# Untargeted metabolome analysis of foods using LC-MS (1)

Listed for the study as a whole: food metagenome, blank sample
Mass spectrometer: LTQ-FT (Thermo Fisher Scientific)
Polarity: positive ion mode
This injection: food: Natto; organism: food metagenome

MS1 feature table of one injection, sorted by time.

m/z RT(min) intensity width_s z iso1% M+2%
1236.601 59.17 2.5e5 20 - - -
421.134 59.17 2.4e5 20 1 19 -
1071.541 59.28 8.4e5 16 2 120 -
649.395 59.28 3.5e5 20 1 39 -
795.453 59.28 1.9e5 18 1 46 22
781.438 59.31 3.7e5 20 1 45 -
590.282 59.31 2.7e5 18 1 36 9
631.384 59.31 2.7e5 18 1 38 -
909.486 59.31 1.4e5 18 1 55 26
793.282 59.61 3.2e5 18 1 42 13
430.280 59.65 1.8e5 21 1 24 -
759.298 59.76 7.0e5 19 1 41 -
727.843 59.76 5.0e5 33 2 79 -
1107.559 59.84 1.2e6 27 1 62 23
720.334 59.84 4.6e5 27 1 8 -
331.102 59.84 4.3e5 27 - - -
504.171 59.84 2.9e5 27 1 28 -
719.832 59.93 1.1e6 27 1 14 -
1446.163 59.93 2.5e5 24 2 158 -
973.501 60.05 4.2e5 22 1 58 -
588.340 60.05 1.9e5 20 1 38 -
1320.619 60.10 4.5e5 16 2 129 -
1203.580 60.10 4.3e5 16 1 66 32
783.452 60.15 6.2e5 19 1 44 13
1356.629 60.15 3.1e5 26 2 147 -
1115.547 60.15 2.0e5 19 2 117 -
602.294 60.15 1.6e5 16 2 54 -
1240.590 60.15 1.5e5 18 1 24 -
651.410 60.15 1.4e5 31 1 39 -
1034.520 60.20 1.7e5 15 2 105 -
599.250 60.20 1.7e5 18 1 43 -
1239.594 60.20 1.6e5 16 2 127 -
793.282 60.20 1.5e5 18 1 33 -
1276.107 60.29 3.1e5 26 1 44 -
646.817 60.29 1.9e5 26 2 63 -
1275.604 60.36 1.2e6 26 1 75 27
929.511 60.42 1.4e5 23 1 45 -
331.248 60.48 2.9e5 23 1 20 -
1348.634 60.48 2.4e5 22 2 147 -
404.254 60.48 2.2e5 19 1 21 -
